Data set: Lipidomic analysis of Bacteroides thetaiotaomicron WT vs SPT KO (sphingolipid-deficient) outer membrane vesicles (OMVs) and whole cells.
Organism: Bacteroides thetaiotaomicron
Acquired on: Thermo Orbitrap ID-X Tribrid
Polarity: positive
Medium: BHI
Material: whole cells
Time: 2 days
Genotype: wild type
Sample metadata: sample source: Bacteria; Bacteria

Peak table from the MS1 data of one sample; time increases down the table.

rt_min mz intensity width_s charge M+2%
7.52 889.436 2.2e5 5 1 -
7.52 828.428 1.6e5 4 2 -
7.52 1184.192 1.4e5 3 - -
7.52 663.507 1.1e5 7 1 -
7.52 1209.213 9.1e4 5 1 -
7.52 1192.175 8.7e4 3 2 -
7.52 1217.196 7.5e4 6 - -
7.52 807.935 2.5e5 4 - -
7.52 1198.724 1.4e5 5 1 -
7.52 843.461 1.1e5 7 - -
7.52 1206.706 7.9e4 5 - -
7.53 684.460 4.6e5 4 1 11
7.53 813.983 3.5e5 6 2 -
7.54 802.992 5.1e5 7 2 -
7.54 671.532 5.0e5 5 1 9
7.54 697.476 4.8e5 3 1 13
7.54 821.965 3.3e5 6 2 -
7.54 824.973 3.0e5 6 2 -
7.54 836.998 1.5e5 3 - -
7.54 692.521 1.5e5 3 1 -
7.54 522.460 1.1e5 10 - -
7.54 1217.697 1.0e5 5 2 -
7.54 870.490 8.4e4 3 - -
7.54 904.484 4.6e5 4 1 13
7.54 817.523 3.7e5 3 2 -
7.54 1247.932 1.7e5 2 1 -
7.54 842.959 1.6e5 6 1 -
7.54 651.435 1.3e5 2 - -
7.54 1209.715 1.1e5 5 - -
7.54 505.290 1.1e5 3 1 -
7.54 840.007 9.9e4 3 2 -
7.54 1212.753 7.7e4 5 2 -
7.55 842.513 3.0e5 4 1 -
7.55 828.514 2.1e5 3 2 -
7.55 966.454 1.9e5 4 1 -
7.55 980.470 1.4e5 3 1 -
7.55 477.325 1.0e5 7 - -
7.55 1232.229 9.5e4 3 2 -
7.55 1223.744 7.4e4 3 2 -
7.55 590.514 2.7e5 3 1 -
7.55 651.426 1.8e5 3 1 -
7.55 723.529 1.7e5 10 - -
7.55 918.500 1.5e5 3 1 -
7.55 870.992 8.3e4 3 - -
7.55 972.471 8.2e4 6 - -
7.55 657.443 7.6e4 3 - -
7.56 583.468 4.8e5 3 1 -
7.56 605.450 4.3e5 3 1 -
7.56 612.496 1.4e5 5 - -
7.56 428.891 1.4e5 72 - -
7.56 765.482 1.1e5 3 2 -
7.56 589.461 9.6e4 2 - -
7.56 952.410 9.3e4 8 - -
7.57 586.552 1.3e5 3 1 -
7.57 553.390 2.2e5 3 1 -
7.57 1077.973 1.1e5 2 1 -
7.57 943.408 1.0e5 9 - -
7.57 512.362 8.0e4 5 - -
7.57 957.424 7.4e4 9 1 -
7.58 716.448 3.4e5 6 1 -
7.59 555.402 3.2e5 4 1 -
7.59 702.469 1.5e5 3 - -
7.59 566.455 7.9e4 3 - -
7.59 732.413 3.0e5 6 1 -
7.59 738.430 9.7e4 4 1 -
7.59 310.936 8.5e4 8 - -
7.59 516.426 8.2e4 2 - -
7.59 816.365 7.6e4 7 1 -
7.60 754.395 1.8e5 5 - -
7.60 564.430 1.6e5 4 1 -
7.60 720.481 9.3e4 5 1 -
7.61 569.385 2.4e5 3 1 -
7.61 677.523 2.1e5 7 1 11
7.61 468.867 8.5e4 4 - -
7.61 414.895 7.6e4 4 - -
7.61 455.313 2.3e5 6 1 -
7.61 859.606 1.1e5 5 1 -
7.61 452.870 1.1e5 5 - -
7.61 270.921 8.8e4 5 - -
7.61 386.864 7.6e4 4 - -
7.62 457.272 1.4e5 4 - -
7.62 338.909 1.2e5 5 - -
7.62 296.921 1.2e5 7 - -
7.62 400.880 1.2e5 5 - -
7.62 282.204 1.2e5 4 - -
7.62 332.892 1.1e5 5 - -
7.62 282.905 9.2e4 5 - -
7.62 454.867 8.7e4 5 - -
7.62 469.329 7.7e4 6 1 -
7.63 517.317 3.1e5 6 1 -
7.63 810.550 1.3e5 3 1 -
7.63 324.893 7.4e4 5 - -
7.63 519.402 1.5e5 3 1 -
7.63 605.475 1.0e5 4 - -
7.64 860.529 1.4e5 3 1 -
7.64 521.258 1.2e5 6 - -
7.65 778.366 1.1e5 3 - -
7.65 846.353 9.9e4 3 - -
7.65 824.529 7.5e4 3 - -
7.65 680.956 3.8e5 2 2 -
7.65 703.470 3.2e5 6 1 -
7.65 756.410 3.1e5 3 - -
7.65 1337.858 2.8e5 2 1 29
7.65 804.365 2.5e5 3 - -
7.65 666.425 2.3e5 3 1 -
7.65 973.160 2.2e5 2 2 -
7.65 695.401 2.1e5 2 2 -
7.65 677.415 2.1e5 2 - -
7.65 670.442 2.0e5 5 1 -
7.65 818.380 2.0e5 3 - -
7.65 684.912 1.7e5 3 - -
7.65 709.933 1.5e5 2 2 -
7.65 694.514 1.1e5 2 - -
7.65 1366.922 1.0e5 2 - -
7.65 1334.852 9.8e4 2 - -
7.65 824.398 9.4e4 5 - -
7.65 579.460 9.2e4 2 - -
7.65 748.411 8.9e4 3 - -
7.65 833.428 8.7e4 3 - -
7.65 872.353 8.4e4 3 - -
7.65 1350.384 8.4e4 3 - -
7.65 824.565 8.3e4 3 - -
7.65 886.368 8.2e4 4 - -
7.65 785.473 8.1e4 2 - -
7.66 669.965 5.1e5 2 2 -
7.66 1315.877 3.2e5 2 1 38
7.66 749.476 2.7e5 3 1 -
7.66 810.382 2.0e5 3 1 -
7.66 988.194 2.0e5 2 2 -
7.66 771.457 1.9e5 3 - -
7.66 691.947 1.9e5 3 2 -
7.66 999.184 1.8e5 2 - -
7.66 995.644 1.7e5 3 - -
7.66 984.151 1.5e5 2 2 -
7.66 356.681 1.3e5 7 - -
7.66 1009.674 1.2e5 2 2 -
7.66 1327.902 1.2e5 2 - -
7.66 1020.664 1.1e5 2 2 -
7.66 1349.883 1.0e5 2 - -
7.66 698.942 9.5e4 3 2 -
7.66 736.479 8.6e4 3 2 -
7.66 1017.656 8.0e4 2 2 -
7.66 1006.133 1.1e5 5 2 -
7.66 763.491 9.4e4 3 - -
7.66 684.497 8.6e4 2 2 -
7.66 689.439 8.1e4 5 - -
7.67 812.528 1.2e5 3 - -
7.68 694.502 4.9e5 3 1 12
7.68 716.484 9.9e4 2 - -
7.68 491.340 9.8e4 10 - -
7.68 848.529 9.8e4 2 - -
7.68 918.499 2.2e5 3 1 -
7.68 856.529 1.5e5 7 1 -
7.68 312.253 1.5e5 2 - -
7.68 1073.868 1.3e5 2 1 -
7.68 758.519 1.1e5 2 - -
7.68 1032.842 9.8e4 2 - -
7.68 831.539 9.4e4 2 - -
7.68 980.470 9.3e4 9 - -
7.68 827.998 8.8e4 2 - -
7.68 564.393 8.2e4 3 - -
7.69 822.452 4.0e5 3 1 -
7.69 584.500 2.6e5 3 - -
7.69 727.539 2.3e5 3 1 -
7.69 718.446 2.0e5 3 1 -
7.69 839.491 1.1e5 2 - -
7.69 951.407 1.1e5 2 - -
7.69 495.335 1.0e5 10 - -
7.69 890.440 9.9e4 2 - -
7.69 765.468 9.8e4 3 - -
7.69 994.486 9.0e4 2 - -
7.69 903.451 9.0e4 2 - -
7.69 769.424 8.6e4 2 - -
7.69 828.469 8.1e4 2 - -
7.70 1146.226 1.3e5 2 - -
7.70 606.470 7.4e4 4 - -
7.70 758.017 1.6e5 4 - -
7.70 509.351 1.3e5 9 - -
7.70 603.476 1.3e5 3 - -
7.70 1084.198 9.4e4 5 - -
7.70 802.476 8.1e4 2 - -
7.70 1146.728 8.1e4 2 - -
7.70 509.409 7.5e4 3 - -
7.71 684.410 3.5e5 3 2 -
7.71 1057.672 2.8e5 6 1 -
7.71 1331.917 2.6e5 3 1 71
7.71 695.401 2.3e5 2 2 -
7.71 661.476 2.1e5 5 - -
7.71 1062.717 1.7e5 4 - -
7.71 1462.919 1.7e5 3 - -
7.71 1006.634 1.6e5 2 - -
7.71 1375.398 1.5e5 5 2 -
7.71 243.178 1.5e5 2 - -
7.71 1327.901 1.5e5 2 2 -
7.71 670.968 1.4e5 6 - -
7.71 1006.666 1.4e5 2 - -
7.71 681.958 1.2e5 2 - -
7.71 1183.881 1.1e5 5 1 -
7.72 1315.876 5.8e5 2 1 -
7.72 1310.863 5.0e5 2 1 39
